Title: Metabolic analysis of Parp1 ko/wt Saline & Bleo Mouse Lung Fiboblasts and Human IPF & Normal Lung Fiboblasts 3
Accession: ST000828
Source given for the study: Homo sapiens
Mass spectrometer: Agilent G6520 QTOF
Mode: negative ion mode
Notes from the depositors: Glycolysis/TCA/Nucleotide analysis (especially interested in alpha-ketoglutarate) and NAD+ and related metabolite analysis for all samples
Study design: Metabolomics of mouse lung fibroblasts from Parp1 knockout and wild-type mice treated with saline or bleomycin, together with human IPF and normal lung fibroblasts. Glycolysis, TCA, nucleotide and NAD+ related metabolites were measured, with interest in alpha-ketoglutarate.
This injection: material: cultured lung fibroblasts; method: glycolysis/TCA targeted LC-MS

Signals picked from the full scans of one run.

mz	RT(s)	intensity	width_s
528.898	725	9.3e2	12
566.974	725	9.2e2	15
362.899	725	8.4e2	22
127.001	726	2.1e3	85
527.988	726	1.4e3	35
830.927	726	1.2e3	22
388.940	726	1.1e3	22
231.060	726	9.7e2	57
724.891	726	8.9e2	27
989.313	726	8.8e2	21
334.125	727	9.7e2	19
253.217	727	8.6e2	4
730.903	727	8.6e2	6
656.992	728	3.0e3	65
738.993	728	2.8e3	59
774.951	728	1.4e3	15
284.266	728	1.1e3	92
378.932	728	9.3e2	46
912.914	728	7.8e2	17
402.976	729	2.4e3	56
373.009	729	1.4e3	45
668.935	729	1.4e3	10
984.978	729	9.4e2	14
373.006	730	1.0e3	9
672.945	730	1.0e3	69
471.030	730	9.4e2	19
591.018	730	9.3e2	8
562.927	730	8.4e2	7
814.893	730	8.2e2	25
217.003	731	3.6e3	56
574.991	731	3.5e3	73
827.984	731	9.8e2	8
902.988	732	1.5e3	21
959.972	732	1.3e3	9
422.987	732	1.2e3	16
130.087	732	8.4e2	22
657.985	732	8.1e2	12
255.106	733	3.1e3	50
208.070	733	9.4e2	52
553.031	733	8.4e2	33
261.057	733	8.3e2	12
668.945	734	1.5e3	23
337.233	734	8.9e2	55
285.100	735	2.1e3	45
337.109	735	1.2e3	42
754.943	735	9.3e2	12
810.872	735	8.5e2	27
335.031	735	7.9e2	7
692.969	736	1.6e3	12
634.026	736	1.4e3	12
830.940	736	8.8e2	14
486.972	736	8.8e2	52
143.107	736	8.5e2	7
978.969	736	8.0e2	28
492.988	737	3.5e3	75
854.947	737	1.3e3	7
878.951	737	1.2e3	16
1020.919	737	9.6e2	8
508.935	737	8.9e2	6
363.064	738	1.8e3	36
610.975	738	1.7e3	20
131.045	738	8.0e2	39
299.006	738	8.0e2	17
614.982	739	1.3e3	68
404.970	739	1.2e3	81
291.006	739	9.5e2	63
1018.918	739	7.8e2	9
762.946	740	8.1e2	22
468.944	741	2.2e3	90
796.997	741	1.7e3	5
373.009	741	9.8e2	18
798.926	741	8.2e2	15
509.018	742	3.0e3	78
632.949	742	2.4e3	36
340.988	742	1.2e3	23
552.946	742	1.0e3	62
171.101	742	9.4e2	46
263.012	743	3.1e3	30
550.946	743	2.5e3	37
780.023	743	1.4e3	89
774.930	744	8.9e2	10
674.935	744	8.8e2	25
716.940	745	1.0e3	41
808.871	745	8.6e2	6
480.940	745	8.5e2	14
249.037	746	9.6e2	17
648.897	746	8.3e2	41
696.984	747	1.2e3	33
470.940	747	8.9e2	17
263.053	748	1.9e3	55
692.944	748	1.1e3	10
528.899	748	9.8e2	22
706.853	748	8.0e2	8
263.012	749	2.8e3	37
610.970	749	1.1e3	21
714.948	750	1.8e3	11
176.044	750	1.7e3	62
388.938	750	1.0e3	20
486.974	750	8.2e2	19
409.049	752	9.2e2	14
460.940	752	8.4e2	19
171.025	753	1.6e3	16
222.935	753	1.1e3	55
257.046	753	1.0e3	43
584.946	754	1.1e3	8
121.031	754	9.6e2	37
192.986	754	8.1e2	18
285.100	755	2.0e3	50
634.940	755	8.4e2	20
193.053	756	2.2e3	93
590.940	756	1.2e3	48
177.037	756	9.6e2	10
504.967	756	8.7e2	19
610.900	756	8.7e2	14
225.085	757	1.4e3	16
532.980	757	1.2e3	62
878.946	757	1.1e3	11
468.109	757	9.8e2	41
271.086	757	9.7e2	49
337.109	757	8.2e2	21
247.038	758	1.8e3	18
386.941	759	2.6e3	85
691.970	759	1.5e3	7
388.941	759	1.1e3	24
450.978	759	1.0e3	38
378.932	759	8.9e2	7
827.983	760	1.1e3	49
444.899	760	1.0e3	47
508.937	760	1.0e3	18
256.933	760	8.9e2	36
584.939	761	1.1e3	5
130.087	761	8.6e2	23
533.087	761	8.5e2	29
856.961	762	9.8e2	13
171.137	762	9.4e2	40
446.898	762	8.8e2	53
460.934	762	7.8e2	15
328.983	763	3.3e3	62
528.900	763	9.3e2	4
154.945	763	8.1e2	18
528.981	764	9.2e2	4
304.939	765	1.9e3	118
552.943	765	9.5e2	27
368.974	765	8.4e2	27
280.897	766	8.0e2	14
282.974	767	1.5e3	30
171.019	769	1.4e3	14
340.986	769	1.1e3	38
422.934	769	9.9e2	20
130.085	769	9.0e2	5
380.926	770	7.9e2	7
327.044	771	3.7e3	14
362.898	771	1.1e3	53
422.987	771	8.4e2	12
409.048	772	1.9e3	15
491.051	772	1.2e3	15
177.038	772	9.4e2	15
402.977	773	2.0e3	21
303.003	773	1.6e3	18
179.056	773	1.3e3	17
584.945	773	1.2e3	8
984.012	773	1.1e3	23
152.994	773	8.3e2	10
690.988	774	1.2e3	4
224.023	774	1.1e3	19
780.033	774	9.8e2	6
346.016	774	8.0e2	21
247.041	775	3.1e3	25
224.020	775	1.1e3	14
253.216	775	1.0e3	112
487.276	775	8.6e2	15
363.067	776	9.1e2	9
378.103	777	1.6e3	16
121.031	777	9.0e2	75
281.247	778	1.8e3	94
690.982	778	9.8e2	12
166.018	779	1.4e3	15
249.035	779	1.2e3	37
959.989	781	2.1e3	21
281.250	781	1.5e3	8
261.058	781	1.2e3	39
1005.968	781	9.7e2	99
344.018	781	8.6e2	14
368.061	782	1.8e3	16
256.060	782	1.4e3	7
584.940	782	8.9e2	10
154.944	782	7.9e2	20
165.040	783	2.3e3	28
213.084	783	1.1e3	9
528.974	783	9.7e2	4
444.899	783	8.0e2	17
807.988	785	2.8e3	8
706.991	785	2.3e3	148
856.972	785	1.0e3	20
337.233	785	7.9e2	7
437.075	786	1.4e3	10
453.088	786	8.1e2	8
390.101	788	2.3e3	15
213.086	788	9.5e2	13
171.136	788	9.3e2	42
